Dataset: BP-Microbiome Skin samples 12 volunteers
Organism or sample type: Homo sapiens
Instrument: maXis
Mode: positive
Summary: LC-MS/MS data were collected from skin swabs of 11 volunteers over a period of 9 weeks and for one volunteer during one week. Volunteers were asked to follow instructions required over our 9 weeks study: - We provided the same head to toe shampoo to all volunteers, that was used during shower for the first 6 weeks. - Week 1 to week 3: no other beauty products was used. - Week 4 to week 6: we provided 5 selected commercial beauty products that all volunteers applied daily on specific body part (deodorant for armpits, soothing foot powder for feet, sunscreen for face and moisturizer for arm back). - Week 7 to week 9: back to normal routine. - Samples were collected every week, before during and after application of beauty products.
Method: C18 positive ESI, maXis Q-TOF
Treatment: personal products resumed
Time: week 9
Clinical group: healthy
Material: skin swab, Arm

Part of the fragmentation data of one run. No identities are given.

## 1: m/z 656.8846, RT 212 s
{"ions": [[101.060,59],[133.087,68],[147.117,50],[149.096,51],[153.054,53],[175.049,53],[177.067,100],[177.114,59],[181.043,48],[213.116,72],[219.095,59],[219.142,48],[248.135,48],[255.048,51],[256.169,54],[273.061,61],[328.202,50],[345.177,55],[359.102,46],[391.152,64],[397.223,60],[456.877,58],[460.351,61],[544.201,67],[562.155,58],[570.068,52],[655.204,56],[655.321,69]]}

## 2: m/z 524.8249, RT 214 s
{"ions": [[107.068,45],[113.064,64],[167.067,43],[177.125,44],[181.046,100],[182.051,77],[193.089,43],[195.136,43],[199.060,44],[199.125,57],[205.116,48],[206.051,76],[209.136,53],[235.111,68],[260.126,45],[265.164,52],[295.092,45],[354.218,45],[367.114,58],[407.217,46],[407.322,48],[423.193,52],[427.197,47],[463.260,51],[505.246,47],[507.500,47],[515.788,51],[516.334,54]]}

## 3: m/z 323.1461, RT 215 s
{"ions": [[93.069,23],[101.060,26],[107.050,18],[155.070,17],[169.083,14],[194.956,3],[215.074,8],[215.132,33],[216.125,19],[220.858,33],[227.127,20],[258.180,6],[263.158,31],[265.265,3],[269.129,31],[276.913,7],[286.132,20],[287.162,6],[289.119,32],[289.200,18],[290.077,26],[292.856,3],[306.211,42],[306.236,7],[309.102,3],[321.168,19],[323.146,100]]}

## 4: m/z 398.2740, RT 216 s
{"ions": [[102.092,30],[103.075,29],[121.097,28],[129.088,30],[133.088,25],[147.106,47],[148.107,26],[166.090,30],[172.115,27],[177.117,33],[189.127,27],[218.178,31],[227.121,35],[261.114,37],[265.142,28],[275.090,24],[277.092,27],[287.128,27],[297.083,28],[327.155,31],[341.979,25],[344.015,31],[351.023,25],[357.109,32],[361.245,26],[363.258,34],[369.151,28],[398.277,100]]}

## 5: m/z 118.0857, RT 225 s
{"ions": [[93.257,3],[118.088,100]]}

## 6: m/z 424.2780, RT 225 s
{"ions": [[110.068,18],[111.050,14],[127.073,11],[131.080,9],[139.045,12],[156.077,10],[164.100,12],[189.113,10],[197.119,12],[214.955,9],[215.128,43],[222.181,13],[233.973,11],[241.047,10],[243.141,12],[264.107,13],[279.171,10],[295.151,11],[347.207,11],[363.266,13],[377.196,10],[379.290,19],[391.237,33],[398.928,12],[406.316,10],[407.186,10],[409.241,18],[424.282,100]]}

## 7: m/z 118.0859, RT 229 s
{"ions": [[95.752,22],[118.085,100]]}

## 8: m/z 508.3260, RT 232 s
{"ions": [[89.060,40],[91.053,54],[133.083,85],[134.090,45],[167.101,42],[168.110,48],[177.111,92],[177.135,39],[199.123,48],[217.081,50],[221.140,100],[232.137,50],[239.134,58],[266.150,54],[274.207,47],[310.856,41],[311.101,42],[315.157,39],[327.195,66],[333.169,79],[336.206,42],[352.159,41],[369.189,47],[426.134,46],[460.261,42],[504.972,58],[506.286,42],[506.319,49]]}

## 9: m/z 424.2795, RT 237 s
{"ions": [[75.931,25],[110.084,28],[111.077,24],[124.110,28],[143.075,22],[155.097,20],[156.109,28],[161.063,26],[166.136,21],[177.122,28],[197.079,22],[209.156,21],[217.116,24],[225.838,22],[253.107,32],[295.189,25],[307.012,22],[317.664,23],[369.191,22],[378.276,34],[380.279,22],[387.234,24],[388.202,22],[406.207,22],[407.205,22],[417.275,24],[422.222,35],[424.280,100]]}

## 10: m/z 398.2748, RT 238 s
{"ions": [[95.084,23],[99.014,20],[103.077,24],[121.101,23],[147.105,26],[148.102,18],[164.113,25],[169.083,18],[179.107,24],[215.100,20],[215.182,25],[217.087,16],[247.084,19],[259.130,20],[263.061,22],[265.090,18],[282.138,16],[283.147,23],[317.905,16],[319.147,22],[339.172,18],[361.243,19],[381.188,23],[382.186,18],[382.247,16],[396.197,18],[396.244,19],[398.274,100]]}

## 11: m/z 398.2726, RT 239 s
{"ions": [[95.047,25],[99.046,22],[103.073,40],[123.115,26],[147.103,29],[165.115,26],[182.131,22],[185.887,21],[193.084,26],[210.123,24],[213.107,22],[216.101,22],[218.090,24],[228.051,31],[232.100,21],[233.131,29],[233.177,25],[260.052,23],[297.014,24],[308.201,21],[321.096,26],[337.220,23],[338.696,22],[345.162,23],[361.233,25],[364.221,21],[383.110,23],[398.271,100]]}

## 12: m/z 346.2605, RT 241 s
{"ions": [[85.063,45],[110.099,44],[125.095,49],[135.040,52],[139.040,64],[143.085,50],[147.117,56],[151.084,41],[155.107,61],[159.076,48],[165.003,52],[184.076,39],[193.067,52],[194.055,43],[200.873,62],[213.148,38],[226.110,43],[234.158,55],[281.164,40],[288.167,37],[291.200,54],[294.212,42],[299.139,45],[309.204,45],[311.182,100],[311.217,36],[313.159,48],[317.165,36]]}

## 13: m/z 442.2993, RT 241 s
{"ions": [[103.072,20],[113.060,21],[114.068,23],[133.085,17],[147.099,37],[155.117,17],[159.114,17],[167.108,21],[175.106,21],[177.083,19],[207.065,18],[218.155,18],[220.144,17],[223.098,18],[243.150,19],[283.204,17],[293.077,26],[301.157,18],[303.085,16],[320.220,16],[331.195,16],[389.228,18],[423.279,16],[427.240,16],[432.266,18],[440.229,16],[440.334,19],[442.304,100]]}

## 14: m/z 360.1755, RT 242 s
{"ions": [[85.027,57],[96.034,60],[107.085,61],[117.105,57],[121.025,42],[163.077,100],[163.096,48],[165.125,47],[181.090,39],[184.081,50],[211.069,55],[213.105,46],[221.169,45],[231.153,67],[235.139,46],[239.078,44],[245.169,58],[259.040,50],[265.116,62],[270.082,45],[291.192,47],[292.122,61],[323.213,45],[324.220,50],[326.208,41],[331.195,52],[340.220,42],[342.152,54]]}

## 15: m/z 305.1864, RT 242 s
{"ions": [[101.056,47],[111.044,50],[113.054,58],[125.095,93],[129.051,37],[139.071,39],[143.103,81],[149.069,46],[152.052,33],[155.021,39],[159.119,55],[174.103,35],[201.012,47],[227.181,45],[237.878,32],[238.065,41],[239.054,59],[243.122,48],[245.151,100],[253.141,41],[259.095,43],[261.195,37],[272.177,35],[287.142,50],[287.199,32],[289.167,52],[289.275,45],[296.682,37]]}

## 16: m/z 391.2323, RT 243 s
{"ions": [[83.086,54],[93.069,37],[97.099,40],[133.083,32],[135.040,42],[135.118,38],[153.084,37],[157.087,40],[191.106,34],[194.127,34],[207.108,37],[231.117,37],[235.139,36],[241.087,37],[245.139,36],[257.130,37],[259.101,49],[266.176,44],[283.161,59],[295.188,38],[298.095,35],[327.195,33],[354.214,51],[355.218,39],[361.139,41],[372.209,42],[373.223,100],[389.161,38]]}

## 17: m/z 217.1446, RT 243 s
{"ions": [[97.063,22],[107.088,31],[113.985,21],[121.110,28],[135.123,23],[156.189,31],[157.040,22],[160.086,27],[166.893,10],[173.082,19],[181.122,57],[195.078,35],[214.084,15],[217.146,100]]}

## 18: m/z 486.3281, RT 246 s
{"ions": [[103.034,12],[103.075,16],[133.086,16],[143.106,12],[147.066,12],[147.105,19],[155.112,12],[165.072,12],[167.103,17],[187.106,16],[232.131,15],[241.062,13],[245.144,13],[263.081,12],[266.935,17],[280.191,12],[309.113,14],[383.200,12],[419.125,13],[427.266,14],[429.255,12],[443.226,13],[448.144,16],[451.268,13],[452.287,12],[467.239,12],[481.147,13],[486.329,100]]}

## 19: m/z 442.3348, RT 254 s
{"ions": [[117.096,100],[128.068,41],[149.059,39],[157.084,34],[175.131,50],[199.153,43],[207.077,43],[215.139,45],[217.043,35],[227.061,47],[233.171,40],[236.072,45],[251.062,43],[268.161,40],[291.209,46],[297.103,35],[311.711,41],[321.128,54],[345.221,44],[347.160,43],[357.251,41],[366.002,36],[402.876,34],[405.220,55],[421.224,44],[424.768,40],[425.274,37],[425.312,52]]}

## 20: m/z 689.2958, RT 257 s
{"ions": [[89.059,12],[93.067,11],[118.088,12],[125.093,11],[160.086,11],[173.071,21],[191.089,11],[201.161,13],[279.151,12],[306.163,12],[308.114,12],[311.182,12],[337.096,13],[347.193,12],[349.187,12],[354.248,12],[377.192,15],[385.121,14],[450.977,14],[488.277,14],[615.320,15],[653.332,12],[666.913,16],[674.404,14],[681.671,15],[686.392,12],[686.731,11],[689.295,100]]}

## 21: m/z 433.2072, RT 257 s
{"ions": [[125.058,42],[125.098,45],[127.080,44],[155.070,73],[173.082,100],[183.066,57],[189.127,49],[197.124,46],[197.225,57],[206.080,48],[208.966,49],[211.133,49],[247.081,45],[276.113,47],[302.172,50],[305.131,59],[365.140,43],[375.202,47],[387.144,44],[397.212,62],[400.140,55],[403.244,49],[413.176,49],[413.212,49],[431.209,60],[431.267,57],[431.353,43],[433.211,92]]}

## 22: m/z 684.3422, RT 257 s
{"ions": [[124.112,57],[125.093,64],[204.084,50],[209.110,51],[225.074,53],[235.164,50],[255.104,50],[266.208,49],[308.072,51],[353.228,65],[373.137,52],[377.180,52],[389.185,86],[427.229,59],[452.870,50],[463.542,56],[477.225,63],[505.925,60],[529.261,61],[534.248,51],[597.360,53],[605.301,100],[632.275,56],[649.303,68],[669.698,58],[670.378,58],[681.334,50],[684.337,65]]}

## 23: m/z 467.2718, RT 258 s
{"ions": [[83.048,25],[103.070,33],[110.072,24],[121.103,36],[144.106,25],[161.048,31],[184.062,29],[189.109,28],[198.085,25],[228.117,25],[232.209,25],[233.113,27],[253.816,25],[263.136,34],[293.173,29],[301.171,25],[311.150,25],[333.173,29],[382.290,25],[384.801,24],[397.246,30],[415.110,25],[428.279,35],[448.308,25],[449.269,24],[465.254,50],[465.287,50],[467.278,100]]}

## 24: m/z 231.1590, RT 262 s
{"ions": [[89.941,58],[96.903,38],[107.089,50],[116.000,50],[125.089,25],[137.101,62],[143.142,51],[147.071,92],[149.136,100],[167.139,37],[169.098,36],[195.134,51],[199.936,19],[214.098,42],[215.131,50],[221.077,60]]}

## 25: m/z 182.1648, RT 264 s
{"ions": [[95.972,53],[96.077,47],[123.085,67],[138.046,20],[138.125,100],[151.054,65],[156.137,54],[159.117,53],[159.966,49],[165.087,89],[167.078,48],[182.168,58]]}

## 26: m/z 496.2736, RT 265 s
{"ions": [[111.039,23],[111.081,20],[129.055,26],[146.116,20],[155.067,68],[157.090,56],[160.078,18],[173.081,68],[175.100,21],[201.109,29],[217.108,32],[222.104,20],[239.128,20],[248.057,24],[263.150,100],[263.184,24],[264.156,26],[276.173,23],[292.200,19],[423.279,20],[433.204,26],[434.198,19],[440.530,19],[477.240,19],[479.241,63],[480.263,20],[481.305,19],[492.437,20]]}

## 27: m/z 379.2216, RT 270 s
{"ions": [[99.050,24],[107.083,18],[110.097,27],[119.088,28],[121.040,18],[127.114,15],[151.098,19],[167.947,20],[183.101,18],[191.111,22],[193.153,19],[206.103,28],[212.108,15],[223.035,17],[223.163,15],[249.075,25],[249.157,21],[277.267,18],[278.205,22],[299.800,26],[307.085,17],[346.253,16],[361.214,46],[362.207,25],[363.107,18],[377.184,20],[377.246,26],[379.218,100]]}

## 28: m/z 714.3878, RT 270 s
{"ions": [[87.046,31],[117.092,41],[133.081,33],[140.071,40],[161.063,37],[193.062,47],[227.112,33],[234.107,36],[237.076,36],[289.170,42],[294.123,35],[323.080,36],[325.166,35],[328.667,44],[340.063,36],[377.115,33],[404.262,41],[412.243,37],[437.137,32],[483.147,32],[493.174,38],[555.355,38],[610.208,36],[679.395,33],[693.222,35],[697.377,36],[698.392,40],[714.393,100]]}

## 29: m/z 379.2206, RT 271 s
{"ions": [[113.060,30],[121.043,60],[122.039,29],[123.113,18],[129.017,31],[153.126,24],[155.184,20],[174.140,30],[195.103,24],[211.110,24],[223.032,26],[225.056,30],[233.116,22],[235.102,19],[241.186,27],[267.156,16],[274.148,35],[295.062,30],[316.128,35],[332.945,23],[338.130,30],[339.041,18],[359.280,23],[361.214,71],[362.214,69],[377.138,22],[377.324,22],[379.222,100]]}

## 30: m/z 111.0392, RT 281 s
{"ions": [[88.024,100],[97.024,75],[99.010,58],[100.029,86],[111.039,91]]}

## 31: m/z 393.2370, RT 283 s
{"ions": [[85.064,45],[113.064,35],[116.068,32],[135.118,40],[149.021,35],[184.975,43],[209.150,41],[213.122,43],[221.062,32],[223.154,39],[227.943,33],[237.149,33],[243.060,33],[247.200,41],[253.101,40],[263.226,53],[269.165,41],[295.198,34],[302.217,37],[312.186,36],[329.219,42],[331.079,34],[373.207,31],[375.164,41],[376.226,30],[391.145,34],[391.250,55],[393.234,100]]}

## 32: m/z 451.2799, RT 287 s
{"ions": [[121.037,79],[134.092,61],[139.052,50],[140.069,49],[155.110,77],[174.095,49],[209.018,56],[223.110,69],[229.052,75],[229.172,55],[244.168,60],[251.194,56],[263.165,100],[279.197,74],[323.187,67],[331.180,84],[341.182,62],[352.962,52],[361.177,65],[382.185,75],[386.202,73],[391.294,54],[399.242,62],[405.262,56],[415.921,56],[432.279,74],[435.857,52],[449.286,91]]}

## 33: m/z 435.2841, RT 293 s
{"ions": [[119.082,16],[121.044,15],[121.060,20],[127.112,16],[139.050,47],[143.108,15],[169.908,14],[171.128,20],[175.149,19],[191.089,16],[195.131,14],[206.086,16],[226.211,16],[260.203,16],[311.119,20],[316.156,15],[323.788,14],[348.127,16],[360.652,15],[383.150,17],[391.247,16],[399.276,15],[401.242,21],[408.912,15],[416.322,19],[433.188,14],[433.321,17],[435.284,100]]}

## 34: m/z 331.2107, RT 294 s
{"ions": [[116.070,23],[116.965,36],[123.116,27],[137.094,27],[139.115,33],[144.866,25],[149.059,100],[149.084,30],[149.137,24],[151.079,24],[154.934,28],[161.096,24],[179.075,30],[189.116,27],[198.223,50],[242.165,28],[243.212,24],[269.201,31],[275.199,30],[277.221,27],[278.213,27],[279.187,28],[290.910,35],[295.199,23],[296.227,24],[308.201,33],[311.157,30],[315.242,24]]}

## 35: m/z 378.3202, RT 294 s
{"ions": [[95.082,37],[107.050,28],[149.099,25],[155.073,30],[157.084,29],[183.141,45],[193.120,23],[196.015,29],[201.017,24],[207.051,39],[211.234,27],[223.077,30],[227.064,32],[232.073,50],[242.246,54],[245.132,29],[251.176,29],[277.023,28],[279.227,24],[295.243,27],[307.971,25],[331.220,32],[339.129,28],[342.181,30],[343.237,32],[360.301,29],[363.315,24],[378.322,100]]}

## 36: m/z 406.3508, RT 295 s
{"ions": [[87.048,25],[97.062,23],[127.114,17],[139.052,23],[175.138,21],[179.141,14],[188.076,14],[198.052,19],[199.131,14],[207.100,25],[212.241,23],[216.052,20],[257.137,19],[271.079,15],[271.191,23],[273.010,14],[299.204,15],[300.296,45],[301.285,14],[301.309,17],[307.214,15],[324.185,16],[344.321,25],[345.189,19],[387.230,15],[388.256,21],[390.257,14],[406.351,100]]}

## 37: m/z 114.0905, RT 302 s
{"ions": [[96.079,15],[114.091,100]]}

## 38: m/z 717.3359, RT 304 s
{"ions": [[89.061,71],[103.038,82],[137.071,62],[225.008,66],[228.135,79],[245.259,74],[267.133,72],[269.151,66],[297.896,61],[339.216,66],[365.048,62],[389.236,72],[435.226,97],[457.221,82],[465.170,76],[493.262,79],[503.215,86],[515.178,64],[524.224,63],[528.196,97],[530.272,100],[581.266,66],[626.361,67],[641.365,89],[641.637,75],[657.317,67],[710.379,78],[714.576,64]]}

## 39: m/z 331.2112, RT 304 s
{"ions": [[95.084,20],[98.982,28],[123.085,23],[147.115,19],[149.057,100],[149.081,12],[155.102,19],[163.106,18],[174.143,20],[175.088,22],[185.129,26],[192.910,18],[192.993,17],[233.086,15],[245.079,19],[264.954,16],[277.221,12],[278.102,24],[289.173,15],[293.213,13],[295.222,14],[296.237,11],[297.194,14],[307.172,16],[311.224,13],[329.172,14],[329.202,16],[329.232,17]]}

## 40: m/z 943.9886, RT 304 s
{"ions": [[177.059,27],[241.232,21],[245.197,32],[290.148,31],[311.038,30],[324.145,28],[397.183,26],[403.150,26],[413.197,23],[424.265,27],[431.230,26],[449.121,21],[453.200,27],[460.479,30],[477.314,21],[495.070,25],[505.202,25],[517.320,28],[534.263,26],[614.364,22],[631.082,22],[673.140,24],[691.287,23],[710.400,24],[796.662,27],[847.076,33],[878.878,24],[943.980,100]]}

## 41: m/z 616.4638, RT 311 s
{"ions": [[117.092,26],[118.082,19],[119.090,29],[175.126,21],[177.109,22],[193.156,27],[201.116,22],[209.153,28],[221.148,19],[223.124,19],[223.175,22],[269.135,20],[275.123,20],[291.217,38],[293.895,22],[295.062,21],[329.179,19],[364.225,20],[393.148,20],[413.221,23],[447.232,19],[582.399,19],[599.438,25],[600.454,21],[600.466,28],[601.508,19],[613.332,42],[616.458,100]]}

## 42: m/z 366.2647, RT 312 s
{"ions": [[99.040,38],[102.054,41],[135.118,29],[147.105,36],[149.137,49],[168.099,32],[176.074,43],[210.120,39],[212.129,30],[219.140,32],[246.013,31],[253.139,39],[264.893,34],[267.166,39],[279.157,37],[280.188,26],[281.194,30],[296.292,31],[307.120,28],[320.153,32],[321.281,27],[325.127,31],[326.178,32],[328.224,40],[346.271,26],[348.256,100],[349.257,53],[366.262,98]]}

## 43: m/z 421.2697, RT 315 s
{"ions": [[89.072,62],[99.050,76],[120.090,53],[121.038,67],[125.091,53],[135.079,65],[135.121,70],[139.052,54],[143.071,73],[145.096,54],[169.103,69],[183.095,59],[184.073,72],[240.044,53],[241.142,59],[253.139,53],[279.224,57],[284.225,68],[285.829,50],[288.930,51],[309.098,54],[309.200,61],[337.245,67],[356.177,55],[385.183,66],[403.255,69],[404.265,54],[421.270,100]]}

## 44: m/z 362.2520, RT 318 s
{"ions": [[101.061,54],[107.084,32],[111.044,100],[114.089,33],[114.151,25],[129.055,28],[135.115,28],[140.147,27],[147.066,26],[147.086,27],[150.066,31],[163.074,34],[163.147,30],[164.080,28],[165.039,34],[170.118,28],[181.161,32],[191.136,25],[193.098,27],[199.171,75],[227.124,27],[259.146,34],[262.147,25],[327.219,71],[328.219,38],[343.182,26],[345.208,33],[355.158,32]]}

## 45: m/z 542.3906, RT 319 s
{"ions": [[101.059,63],[102.064,29],[117.093,33],[133.086,34],[143.108,30],[151.074,32],[159.100,29],[187.117,27],[191.100,31],[202.107,42],[207.106,27],[262.250,29],[274.198,46],[275.203,28],[299.249,36],[304.985,41],[305.218,29],[340.870,30],[364.233,37],[369.212,33],[415.301,33],[419.276,32],[445.300,29],[489.372,27],[507.282,29],[522.987,27],[525.361,100],[542.394,57]]}

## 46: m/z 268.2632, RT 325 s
{"ions": [[95.084,72],[98.973,35],[101.060,100],[111.113,73],[117.094,95],[193.161,53],[194.085,55],[197.066,80],[245.066,27],[245.091,16],[245.129,81],[245.309,8],[249.185,72]]}

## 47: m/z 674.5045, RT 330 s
{"ions": [[83.051,35],[117.090,31],[127.109,32],[133.081,28],[140.072,27],[153.091,27],[175.135,28],[243.153,26],[251.179,30],[263.097,32],[291.217,28],[295.226,28],[362.232,35],[363.145,25],[379.203,33],[389.119,30],[389.189,27],[400.848,25],[405.182,29],[435.210,29],[444.181,35],[471.223,27],[574.324,28],[621.416,38],[657.464,26],[657.503,27],[658.485,26],[674.498,100]]}

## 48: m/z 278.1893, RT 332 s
{"ions": [[95.088,55],[96.054,70],[105.069,100],[149.023,70],[167.014,54],[207.126,92],[217.099,79],[219.104,76],[226.137,8],[230.912,66],[233.125,76],[233.891,30],[234.095,61],[234.134,69],[236.155,58],[261.195,51],[264.741,27],[266.127,18]]}

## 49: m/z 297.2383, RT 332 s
{"ions": [[90.977,53],[123.083,59],[133.086,33],[165.123,39],[167.150,45],[172.092,41],[175.146,28],[180.175,35],[181.124,38],[185.040,40],[185.114,45],[201.127,55],[208.206,53],[233.223,36],[235.237,19],[239.002,37],[250.081,28],[251.129,43],[252.956,27],[256.140,28],[260.213,42],[266.166,72],[268.264,100],[275.156,55],[277.211,35],[279.055,33],[279.111,11],[279.224,53]]}

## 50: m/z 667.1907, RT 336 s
{"ions": [[147.100,31],[205.159,23],[211.148,23],[225.133,27],[229.082,25],[236.984,20],[262.218,29],[283.037,30],[311.122,25],[333.202,26],[339.130,24],[340.125,32],[348.194,28],[353.077,100],[353.134,26],[354.085,21],[354.229,25],[354.297,30],[355.102,35],[383.181,30],[388.260,30],[391.243,22],[468.314,29],[524.252,23],[604.236,22],[652.414,22],[663.427,26],[665.457,24]]}

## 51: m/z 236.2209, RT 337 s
{"ions": [[101.062,32],[101.098,53],[136.118,35],[145.125,23],[146.118,31],[172.126,4],[214.800,4],[217.193,27],[219.201,100],[219.228,50]]}
